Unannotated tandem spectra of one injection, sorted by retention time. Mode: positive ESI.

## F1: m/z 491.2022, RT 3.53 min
mz 318.1052 intens 0.132
mz 317.1027 intens 0.586
mz 207.0661 intens 0.064
mz 195.0667 intens 0.051
mz 175.1074 intens 0.293
mz 166.0569 intens 0.108
mz 165.0538 intens 1.000
mz 158.0792 intens 0.217
mz 153.0513 intens 0.059
mz 147.0430 intens 0.051
mz 129.1007 intens 0.056
mz 123.0440 intens 0.156

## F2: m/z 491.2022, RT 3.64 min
mz 319.1060 intens 0.042
mz 318.1046 intens 0.202
mz 317.1011 intens 1.000
mz 261.1073 intens 0.160
mz 207.0662 intens 0.058
mz 195.0717 intens 0.051
mz 177.0553 intens 0.047
mz 175.1077 intens 0.231
mz 166.0576 intens 0.123
mz 165.0541 intens 0.854
mz 165.0234 intens 0.058
mz 158.0819 intens 0.101
mz 153.0541 intens 0.080
mz 153.0165 intens 0.097
mz 147.0435 intens 0.091
mz 139.0367 intens 0.054
mz 123.0439 intens 0.194

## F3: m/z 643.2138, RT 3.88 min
mz 470.1166 intens 0.089
mz 469.1130 intens 0.313
mz 318.1056 intens 0.192
mz 317.1017 intens 1.000
mz 300.0942 intens 0.055
mz 299.0913 intens 0.245
mz 178.0578 intens 0.047
mz 177.0544 intens 0.304
mz 176.1102 intens 0.066
mz 175.1069 intens 0.619
mz 166.0567 intens 0.063
mz 165.0536 intens 0.612
mz 158.0802 intens 0.241
mz 153.0177 intens 0.267
mz 149.0604 intens 0.236
mz 139.0382 intens 0.050
mz 124.0483 intens 0.048
mz 123.0435 intens 0.519

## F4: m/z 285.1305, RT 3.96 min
mz 285.1304 intens 0.898
mz 202.0579 intens 0.193
mz 201.0548 intens 1.000
mz 171.0429 intens 0.202
mz 153.0182 intens 0.398
mz 143.0463 intens 0.140
mz 139.0397 intens 0.209
mz 135.0438 intens 0.442
mz 115.0538 intens 0.308

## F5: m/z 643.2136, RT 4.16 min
mz 470.1174 intens 0.081
mz 469.1114 intens 0.277
mz 318.1064 intens 0.103
mz 317.1017 intens 0.598
mz 299.0914 intens 0.245
mz 178.0579 intens 0.046
mz 177.0540 intens 0.455
mz 176.1106 intens 0.088
mz 175.1071 intens 1.000
mz 166.0578 intens 0.095
mz 165.0544 intens 0.938
mz 158.0807 intens 0.311
mz 153.0187 intens 0.074
mz 150.0618 intens 0.076
mz 149.0590 intens 0.682
mz 129.1015 intens 0.069
mz 124.0480 intens 0.053
mz 123.0433 intens 0.792

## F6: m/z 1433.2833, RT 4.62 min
mz 718.1514 intens 0.140
mz 717.1461 intens 0.309
mz 591.1149 intens 0.081
mz 581.1198 intens 0.106
mz 580.1177 intens 0.314
mz 579.1131 intens 1.000
mz 561.1024 intens 0.077
mz 547.1238 intens 0.117
mz 441.0815 intens 0.127
mz 409.0927 intens 0.240
mz 379.0805 intens 0.094
mz 367.0804 intens 0.139
mz 334.0620 intens 0.088
mz 333.0609 intens 0.542
mz 277.0695 intens 0.183
mz 163.0370 intens 0.067
mz 153.0184 intens 0.124
mz 139.0383 intens 0.784

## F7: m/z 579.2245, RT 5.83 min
mz 427.2191 intens 0.063
mz 304.0912 intens 0.161
mz 303.0852 intens 0.632
mz 289.1466 intens 0.060
mz 285.0740 intens 0.225
mz 275.1655 intens 0.099
mz 275.0481 intens 0.043
mz 274.0776 intens 0.119
mz 273.0758 intens 0.569
mz 165.0542 intens 0.123
mz 163.0368 intens 0.205
mz 154.0234 intens 0.076
mz 153.0555 intens 0.085
mz 153.0190 intens 0.555
mz 151.0388 intens 0.306
mz 147.0451 intens 0.106
mz 139.0365 intens 0.290
mz 123.0435 intens 1.000

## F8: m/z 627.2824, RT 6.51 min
mz 627.2821 intens 1.000
mz 625.2656 intens 0.030
mz 625.0325 intens 0.050
mz 624.0350 intens 0.176
mz 609.2733 intens 0.020
mz 568.2618 intens 0.034
mz 567.2601 intens 0.114
mz 542.0154 intens 0.027
mz 507.2454 intens 0.019
mz 337.1034 intens 0.030
mz 311.1819 intens 0.020
mz 310.1752 intens 0.042

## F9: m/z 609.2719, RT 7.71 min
mz 609.2731 intens 1.000
mz 607.4380 intens 0.089
mz 606.4252 intens 0.271
mz 605.4233 intens 0.078
mz 594.2443 intens 0.054
mz 593.2405 intens 0.138
mz 579.2154 intens 0.069
mz 551.2656 intens 0.087
mz 549.2457 intens 0.105
mz 533.2136 intens 0.053

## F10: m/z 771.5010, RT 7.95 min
mz 771.5037 intens 0.280
mz 769.3714 intens 0.043
mz 753.5037 intens 0.059
mz 611.4582 intens 0.156
mz 610.4541 intens 0.431
mz 609.4533 intens 1.000
mz 591.4417 intens 0.123
mz 540.3940 intens 0.045
mz 512.4043 intens 0.076
mz 511.3948 intens 0.199
mz 499.3403 intens 0.042
mz 467.3062 intens 0.050
mz 309.2199 intens 0.040
mz 227.1260 intens 0.049
mz 189.1138 intens 0.070
mz 184.0753 intens 0.061
mz 173.1304 intens 0.046

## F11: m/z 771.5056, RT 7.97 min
mz 771.4989 intens 0.269
mz 611.4628 intens 0.115
mz 610.4548 intens 0.393
mz 609.4524 intens 1.000
mz 592.4529 intens 0.056
mz 591.4449 intens 0.070
mz 517.4047 intens 0.056
mz 511.4006 intens 0.076
mz 184.0750 intens 0.053

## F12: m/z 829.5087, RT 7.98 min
mz 829.5060 intens 1.000
mz 610.4579 intens 0.024
mz 569.4561 intens 0.026
mz 536.2900 intens 0.053
mz 535.2874 intens 0.120
mz 313.2743 intens 0.037
mz 229.1432 intens 0.026
mz 184.0723 intens 0.115

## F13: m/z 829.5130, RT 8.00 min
mz 829.5058 intens 1.000
mz 827.4883 intens 0.024
mz 611.4648 intens 0.025
mz 610.4563 intens 0.032
mz 570.4615 intens 0.021
mz 536.2838 intens 0.025
mz 535.2935 intens 0.094
mz 313.2786 intens 0.056
mz 184.0755 intens 0.078

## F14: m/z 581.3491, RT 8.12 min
mz 485.3748 intens 0.045
mz 484.3709 intens 0.284
mz 483.3674 intens 1.000
mz 466.3618 intens 0.045
mz 465.3603 intens 0.074
mz 314.2776 intens 0.058
mz 313.2764 intens 0.219
mz 307.0937 intens 0.042
mz 245.1407 intens 0.086
mz 240.2446 intens 0.046
mz 239.2392 intens 0.075
mz 227.1248 intens 0.404
mz 189.1128 intens 0.220
mz 171.0959 intens 0.079
mz 155.0101 intens 0.190
mz 153.0906 intens 0.109
mz 125.0935 intens 0.147
mz 97.1014 intens 0.089

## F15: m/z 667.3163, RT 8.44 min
mz 667.3101 intens 1.000
mz 632.2538 intens 0.130
mz 631.2544 intens 0.429
mz 623.0395 intens 0.056
mz 622.0281 intens 0.499
mz 608.2981 intens 0.090
mz 607.2874 intens 0.157
mz 587.2556 intens 0.042
mz 581.2191 intens 0.109
mz 555.2314 intens 0.043
mz 540.0121 intens 0.068

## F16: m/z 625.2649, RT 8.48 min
mz 625.2653 intens 0.268
mz 623.0315 intens 0.245
mz 622.0285 intens 1.000
mz 566.2475 intens 0.057
mz 565.2457 intens 0.089
mz 540.0051 intens 0.123
mz 539.2592 intens 0.050
mz 538.2580 intens 0.114
mz 521.2537 intens 0.040
mz 477.9903 intens 0.055

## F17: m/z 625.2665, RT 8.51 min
mz 625.2664 intens 0.333
mz 623.0323 intens 0.250
mz 622.0291 intens 1.000
mz 566.2498 intens 0.086
mz 565.2457 intens 0.120
mz 558.0159 intens 0.052
mz 540.0063 intens 0.121
mz 539.2604 intens 0.068
mz 538.2569 intens 0.165
mz 521.2540 intens 0.049
mz 477.9893 intens 0.052
mz 466.2363 intens 0.046

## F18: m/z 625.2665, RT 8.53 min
mz 625.2649 intens 0.104
mz 623.0316 intens 0.254
mz 622.0284 intens 1.000
mz 565.2454 intens 0.041
mz 558.0177 intens 0.050
mz 540.0059 intens 0.125
mz 538.2600 intens 0.053
mz 477.9896 intens 0.048

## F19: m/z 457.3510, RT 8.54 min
mz 457.3492 intens 1.000
mz 455.3508 intens 0.155

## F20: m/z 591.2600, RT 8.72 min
mz 591.2601 intens 1.000
mz 589.2457 intens 0.048
mz 534.2645 intens 0.016
mz 533.2516 intens 0.049
mz 532.2457 intens 0.094
mz 531.2454 intens 0.059
mz 520.2858 intens 0.012
mz 515.2249 intens 0.012
mz 487.2511 intens 0.028
mz 477.3917 intens 0.032

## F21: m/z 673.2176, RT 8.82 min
mz 637.2441 intens 0.122
mz 606.2097 intens 0.145
mz 605.2106 intens 0.210
mz 597.1690 intens 0.058
mz 596.1506 intens 0.068
mz 595.1561 intens 0.106
mz 563.2327 intens 0.141
mz 562.2261 intens 0.468
mz 561.2216 intens 1.000
mz 540.2416 intens 0.112
mz 539.2388 intens 0.397

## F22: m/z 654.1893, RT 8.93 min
mz 654.1896 intens 0.061
mz 616.2604 intens 0.046
mz 615.2589 intens 0.104
mz 597.1716 intens 0.157
mz 596.1672 intens 0.488
mz 595.1721 intens 0.442
mz 594.1676 intens 1.000
mz 540.2468 intens 0.232
mz 539.2421 intens 0.589
mz 522.1384 intens 0.041
mz 496.1515 intens 0.051
mz 495.1537 intens 0.046
mz 494.1537 intens 0.096

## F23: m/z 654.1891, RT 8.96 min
mz 654.1860 intens 0.047
mz 615.2592 intens 0.093
mz 598.1713 intens 0.044
mz 597.1716 intens 0.161
mz 596.1678 intens 0.473
mz 595.1716 intens 0.482
mz 594.1694 intens 1.000
mz 540.2448 intens 0.210
mz 539.2418 intens 0.429
mz 522.1456 intens 0.044
mz 496.1529 intens 0.052
mz 494.1524 intens 0.118

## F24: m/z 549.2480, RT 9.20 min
mz 549.2498 intens 1.000
mz 521.2563 intens 0.074
mz 465.2034 intens 0.034
mz 464.2247 intens 0.044
mz 438.2120 intens 0.047
mz 437.1990 intens 0.050
mz 409.1947 intens 0.055

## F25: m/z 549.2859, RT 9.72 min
mz 549.2845 intens 1.000
mz 522.3070 intens 0.048
mz 521.2873 intens 0.078
mz 493.9940 intens 0.056
mz 175.1496 intens 0.054
mz 145.1076 intens 0.050
mz 135.1183 intens 0.053
mz 133.1029 intens 0.070
mz 107.0856 intens 0.046

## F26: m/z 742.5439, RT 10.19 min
mz 603.5212 intens 0.064
mz 602.5269 intens 0.336
mz 601.5178 intens 0.624
mz 599.4934 intens 0.052
mz 598.4930 intens 0.058
mz 571.4769 intens 0.103
mz 306.2781 intens 0.080
mz 265.2548 intens 0.040
mz 185.0766 intens 0.074
mz 184.0734 intens 1.000

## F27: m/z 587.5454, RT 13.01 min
mz 587.5499 intens 1.000
mz 587.4684 intens 0.034
mz 587.4089 intens 0.020

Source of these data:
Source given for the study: food metagenome
MS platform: maXis
Material: Tea_leaf_unsweetened
Extract: ethanol-water (19:1)
Method: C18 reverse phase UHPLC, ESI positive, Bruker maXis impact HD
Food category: food_source_plant
Setting: solid material, frozen
Project: GFOP - Food - Beverage - Data set 1
Repository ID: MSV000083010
